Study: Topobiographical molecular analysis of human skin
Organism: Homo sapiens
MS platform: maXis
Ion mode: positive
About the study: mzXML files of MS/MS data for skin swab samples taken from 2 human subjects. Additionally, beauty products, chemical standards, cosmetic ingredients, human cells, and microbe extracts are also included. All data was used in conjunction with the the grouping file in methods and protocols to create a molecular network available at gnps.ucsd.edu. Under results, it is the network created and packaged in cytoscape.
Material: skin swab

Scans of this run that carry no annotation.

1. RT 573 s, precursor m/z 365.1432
**LARGE** 107.964	243.096	331.033

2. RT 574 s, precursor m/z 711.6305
**LARGE** 365.136	707.544	708.047	708.551	709.055	710.025
**SMALL** 115.111	136.118	145.122	173.151	181.150	217.182	231.195	269.711	278.234	289.236	297.749	298.254	366.139	369.252	370.797	443.797	448.311	585.655	685.018	685.525	695.054	695.562	699.535	703.071	704.071	707.965	708.274	708.478	709.547	709.944

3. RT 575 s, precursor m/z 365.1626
**LARGE** 133.090	158.964	164.082	184.889	192.942	214.959	224.010	243.102	273.838	286.274	348.780

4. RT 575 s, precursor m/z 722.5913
**LARGE** 115.112	117.090	173.158	174.154	175.131	206.881	231.200	251.191	255.279	283.174	283.272	369.263	413.264	469.326	480.395	527.796	599.316	677.964	685.016	687.481	694.023	705.495	714.040	715.052	715.871	716.515	718.794	720.540	720.633	720.875

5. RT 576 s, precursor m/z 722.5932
**LARGE** 111.047	115.111	117.091	173.151	175.135	192.940	243.174	272.208	275.241	283.263	298.735	313.200	318.306	331.207	371.238	379.299	381.110	382.107	383.142	385.800	445.353	488.341	555.712	632.485	656.998	714.049	714.535	714.852	715.356	719.874	719.931	720.214	720.527	720.622

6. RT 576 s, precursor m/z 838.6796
**LARGE** 101.100	115.078	115.112	117.091	173.154	175.131	184.137	231.197	239.237	242.926	289.237	347.274	383.889	389.244	405.320	457.357	473.128	550.373	551.885	589.786	593.427	663.005	705.483	762.047	797.853	830.109	833.134	835.534	835.623	836.953

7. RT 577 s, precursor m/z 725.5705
**LARGE** 722.552	723.054	723.558
**SMALL** 115.111	117.090	119.085	120.087	173.154	175.132	231.193	233.173	241.203	289.237	396.317	427.306	485.341	515.207	714.036	714.538	717.074	721.865	722.323	722.626	723.164	723.829	724.057

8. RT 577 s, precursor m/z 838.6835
**LARGE** 115.114	117.092	173.153	231.193	291.219	836.557
**SMALL** 108.086	115.072	143.104	167.152	186.128	190.167	203.169	213.147	321.182	331.215	337.113	408.306	560.409	565.414	603.402	716.968	771.677	772.556	789.625	808.813	831.106	832.924	834.902	834.945	836.247	836.399	837.113

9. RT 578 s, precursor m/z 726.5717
**LARGE** 722.553	723.052	723.558	725.031
**SMALL** 111.045	115.112	116.117	117.089	119.083	173.154	174.156	231.195	233.175	291.227	298.741	371.234	714.044	714.541	715.036	715.536	724.058	724.551

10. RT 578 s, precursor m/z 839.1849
**LARGE** 115.110	117.092	173.152	231.194	315.708	836.651	837.605	837.663
**SMALL** 115.074	116.117	118.098	161.138	173.116	186.120	215.823	217.178	243.180	265.963	333.179	347.271	362.902	366.275	369.245	370.254	411.190	454.746	501.420	538.470	543.413	545.419	639.691	769.122	828.947	830.621	833.244	837.372

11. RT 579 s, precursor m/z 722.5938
**LARGE** 115.111	117.091	173.153	231.194	714.039	714.547
**SMALL** 115.079	118.092	157.122	159.137	174.157	175.135	233.176	283.263	289.240	298.737	327.760	328.264	369.258	561.400	715.040	716.514	717.015

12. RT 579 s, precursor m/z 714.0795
**LARGE** 99.058	115.112	117.088	123.938	157.121	173.154	175.133	177.147	218.263	231.194	232.205	243.177	248.931	269.721	272.194	293.058	298.739	301.222	309.226	327.761	328.263	328.755	330.233	339.237	347.276	356.774	365.134	377.198	386.307	511.887	546.417	640.486	644.603	656.499	710.017	711.967

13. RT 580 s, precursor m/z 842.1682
**LARGE** 173.153	838.637	839.137	839.642	840.134
**SMALL** 115.111	117.092	176.135	185.142	226.155	231.195	232.193	233.173	244.211	249.217	259.823	291.218	311.213	337.095	347.278	366.279	378.293	445.318	448.299	656.494	706.498	714.001	721.525	727.507	727.997	830.109	839.930	840.249	840.377	840.421	840.637

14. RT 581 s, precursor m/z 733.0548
**LARGE** 107.964	115.112	151.092	173.154	177.110	232.205	233.177	308.291	318.267	338.112	412.327	437.687	675.710	698.567	701.465	725.083	729.012	729.515	729.648	730.028	730.529	730.906	731.251	731.530

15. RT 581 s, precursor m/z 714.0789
**LARGE** 115.111	117.089	173.154	231.197	233.175	269.718	272.198	289.236	298.740	299.244
**SMALL** 118.092	159.135	174.159	175.134	185.134	234.179	241.194	243.173	251.182	270.222	301.218	307.243	310.210	327.755	328.757	330.239	356.788	366.285	385.803	405.319	419.245	432.333	461.392	597.944	617.964	627.978

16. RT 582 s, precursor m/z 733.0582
**LARGE** 115.113	233.172	688.524	729.013	729.508	730.011	730.557	731.235
**SMALL** 173.153	231.192	325.052	344.770	347.263	368.240	387.211	458.352	691.496	712.524	724.541	724.985	728.832	730.945

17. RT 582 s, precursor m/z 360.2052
**LARGE** 163.076
**SMALL** 105.035	106.036	107.965	149.065	158.963	164.079	192.907	192.944	295.200

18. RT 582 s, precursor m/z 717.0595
**LARGE** 115.111	117.091	173.154	231.195	269.721	327.763	714.039	714.541	715.043	715.539
**SMALL** 159.137	174.157	175.133	185.135	214.157	217.181	233.175	241.201	243.174	249.205	270.221	272.195	298.741	328.264	330.239	330.735	347.284	356.783	357.282	385.805	386.302	405.325	415.330	429.285	463.360	622.425

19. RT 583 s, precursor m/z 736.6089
**LARGE** 733.015	733.524	734.018	734.525
**SMALL** 100.087	117.092	133.089	147.125	157.126	173.153	175.139	182.090	194.141	234.181	379.295	386.820	398.267	443.274	458.280	566.468	641.386	684.956	724.499	724.547	725.002	732.577	733.248	733.884	734.190	734.813

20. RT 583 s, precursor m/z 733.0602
**LARGE** 173.154	729.014	729.513
**SMALL** 115.111	117.092	159.143	231.196	232.159	337.103	523.362	617.413	667.014	724.060	725.006	728.506	730.031	730.532	730.573	730.662	730.910	731.239	731.537

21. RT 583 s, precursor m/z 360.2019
**LARGE** 105.031	163.075
**SMALL** 106.036	107.965	119.086	156.076	164.079	165.086	192.944

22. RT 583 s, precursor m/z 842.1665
**LARGE** 173.154	838.636	839.137	839.640	840.148
**SMALL** 107.075	115.111	117.091	174.155	175.132	185.142	231.193	232.197	233.176	291.215	298.738	487.327	511.441	727.511	728.014	728.512	784.415	795.565	837.981	839.467	839.720	840.637

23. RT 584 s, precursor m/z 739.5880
**LARGE** 736.498	736.567	737.006	737.068	737.570
**SMALL** 115.112	117.091	173.153	220.138	231.162	231.193	233.178	254.714	287.159	307.250	338.103	365.126	370.794	482.524	714.539	728.057	728.562	735.501	735.859	735.996	736.066	736.147	736.385	736.648	737.194	737.501	738.069

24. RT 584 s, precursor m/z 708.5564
**LARGE** 173.154	175.133	231.195	365.136
**SMALL** 115.076	115.112	117.092	127.148	191.169	232.186	233.916	269.731	276.185	289.241	291.213	298.735	299.722	313.307	349.263	366.139	403.302	407.295	408.907	450.664	551.341	557.528	563.473	607.379	669.898	705.473	705.524	705.970	706.515	706.569	706.810

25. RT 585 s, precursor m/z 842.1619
**LARGE** 173.154	838.638	839.139	839.639	840.143
**SMALL** 115.076	115.112	159.139	174.161	231.196	232.208	233.174	234.169	251.223	350.254	371.229	427.301	429.285	487.319	606.360	727.511	728.004	759.980	824.231	830.659	840.652

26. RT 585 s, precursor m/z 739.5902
**LARGE** 736.567	737.070	737.568
**SMALL** 115.112	117.095	135.120	173.151	174.149	185.158	232.199	261.205	264.868	283.261	289.238	357.252	365.128	428.848	443.848	567.463	714.047	714.566	715.547	720.053	728.055	728.562	728.663	735.496	735.554	735.667	735.994	736.500	736.999	737.326	737.500	737.851	738.070

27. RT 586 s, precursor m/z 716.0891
**LARGE** 115.111	173.154	231.196	233.174	714.038	714.541
**SMALL** 117.089	118.094	174.155	175.134	232.200	243.175	269.719	270.221	272.196	273.204	289.237	290.245	291.216	298.739	299.242	301.216	307.745	311.217	327.760	328.264	336.766	347.277	356.783	357.286	386.308	388.281	414.824	415.333	463.368

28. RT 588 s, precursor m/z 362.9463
**LARGE** 105.034	107.966	158.963	163.075	226.951
**SMALL** 164.081	192.960	277.910

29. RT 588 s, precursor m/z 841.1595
**LARGE** 838.634	839.139	839.640
**SMALL** 115.076	115.113	117.090	173.154	185.134	214.156	231.194	233.172	289.241	330.925	335.871	337.099	349.268	369.283	371.246	505.349	542.732	621.424	659.462	676.480

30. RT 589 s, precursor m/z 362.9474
**LARGE** 105.033	107.966	129.991	151.099	158.964	163.075	360.363
**SMALL** 197.974	226.951	243.096

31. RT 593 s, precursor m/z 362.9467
**LARGE** 105.032	106.039	158.966	159.967	163.078	164.077	226.951	294.934

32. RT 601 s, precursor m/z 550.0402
**LARGE** 527.024	538.534	539.032
**SMALL** 115.967	116.969	117.965	133.977	184.958	236.971	350.996	360.878	433.963	443.006	453.981	467.309	480.806	496.465	497.431	509.011	510.998	511.533	525.988	526.042	526.524	527.526	528.026	528.521	528.889	529.518	530.008	533.566	537.023	539.532	540.033	540.539	545.541
